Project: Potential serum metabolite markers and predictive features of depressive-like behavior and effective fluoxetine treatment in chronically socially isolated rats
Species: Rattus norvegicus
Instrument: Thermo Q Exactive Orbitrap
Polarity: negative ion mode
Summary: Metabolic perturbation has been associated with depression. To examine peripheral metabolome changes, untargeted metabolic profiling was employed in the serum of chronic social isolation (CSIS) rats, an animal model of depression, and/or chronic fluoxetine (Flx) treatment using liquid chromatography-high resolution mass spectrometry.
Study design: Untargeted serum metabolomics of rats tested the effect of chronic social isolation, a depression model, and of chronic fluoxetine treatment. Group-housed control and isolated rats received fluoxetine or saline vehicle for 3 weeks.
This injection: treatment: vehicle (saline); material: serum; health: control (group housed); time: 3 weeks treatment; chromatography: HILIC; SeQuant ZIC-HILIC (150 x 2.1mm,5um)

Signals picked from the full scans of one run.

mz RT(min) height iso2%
61.9883 25.64 5.1e5 -
89.0343 25.64 3.8e4 -
89.0157 25.64 3.0e4 -
89.0470 25.70 4.0e4 -
66.0097 25.81 5.5e4 -
128.0542 25.87 9.2e3 -
235.9538 25.92 1.1e4 -
89.0028 25.98 4.5e4 -
86.0002 26.04 2.0e5 -
112.9908 26.04 1.3e4 -
75.0090 26.09 2.8e5 -
129.0570 26.09 2.3e5 -
116.9085 26.09 2.0e5 -
120.9025 26.09 5.6e4 -
183.8490 26.09 5.2e4 -
185.8461 26.09 4.1e4 -
138.0320 26.09 2.9e4 -
162.8469 26.09 9.4e3 -
61.9882 26.15 5.0e5 -
112.9910 26.15 1.3e4 -
172.9586 26.26 1.7e4 -
86.0002 26.31 2.1e5 -
118.9054 26.31 1.5e5 -
208.9351 26.31 1.4e4 -
77.0157 26.31 1.2e4 -
75.0090 26.43 2.6e5 -
61.9883 26.48 5.0e5 -
160.8356 26.48 1.2e4 -
149.9980 26.48 1.0e4 -
89.0347 26.54 3.2e4 -
160.8504 26.59 1.2e4 -
129.0570 26.65 2.2e5 -
66.0097 26.65 6.7e4 -
115.0414 26.65 5.7e4 -
89.0021 26.65 3.5e4 -
89.0470 26.70 2.9e4 -
129.0206 26.70 1.5e4 -
162.8329 26.76 1.4e4 -
77.0157 26.76 1.2e4 -
61.9882 26.82 5.1e5 -
121.9454 26.82 3.5e4 -
89.0427 26.82 1.0e4 -
89.0475 26.87 4.5e4 -
129.0206 26.93 1.4e4 -
135.0310 26.98 2.0e4 -
210.8678 26.98 1.6e4 -
238.8586 26.98 1.1e4 -
61.9883 27.04 5.5e5 -
132.8691 27.04 2.8e5 -
86.0002 27.04 2.7e5 -
103.0412 27.04 2.4e5 -
129.0570 27.04 1.9e5 -
118.9054 27.04 1.7e5 -
89.0279 27.04 1.6e5 -
116.9299 27.04 1.2e5 -
166.8340 27.04 7.0e4 -
120.9025 27.04 6.0e4 -
137.0256 27.04 3.6e4 -
163.9093 27.04 3.2e4 -
141.8693 27.10 2.9e5 -
91.0292 27.10 1.2e5 -
89.0076 27.10 1.1e4 -
165.8375 27.27 1.9e4 -
162.8333 27.27 1.5e4 -
89.0424 27.27 9.1e3 -
159.8797 27.32 2.7e5 -
163.8406 27.32 5.3e4 -
160.8360 27.32 1.6e4 -
157.8843 27.32 1.6e4 -
183.8988 27.32 1.3e4 -
61.9882 27.38 5.2e5 -
86.0002 27.38 2.4e5 -
158.8477 27.38 1.4e5 -
191.8559 27.38 1.2e5 -
83.0255 27.38 9.6e4 -
89.0478 27.38 3.9e4 -
139.8740 27.38 2.7e4 -
124.8925 27.38 2.6e4 -
89.0139 27.38 1.7e4 -
160.8374 27.38 1.2e4 -
75.0090 27.43 2.5e5 -
89.0345 27.43 2.5e4 -
89.0019 27.43 2.5e4 -
89.0036 27.43 1.9e4 -
137.9063 27.43 1.6e4 -
162.8346 27.43 1.3e4 -
161.0229 27.43 9.6e3 -
103.0412 27.49 1.8e5 -
317.8301 27.55 9.6e3 -
315.8333 27.60 1.6e4 -
89.0345 27.60 1.5e4 -
142.8696 27.60 1.1e4 -
160.8506 27.60 9.5e3 -
77.0157 27.60 8.9e3 -
132.8691 27.66 2.8e5 -
159.8797 27.66 2.6e5 -
129.0571 27.66 1.7e5 -
161.8768 27.66 1.7e5 -
116.9299 27.66 1.2e5 -
91.0294 27.66 1.1e5 -
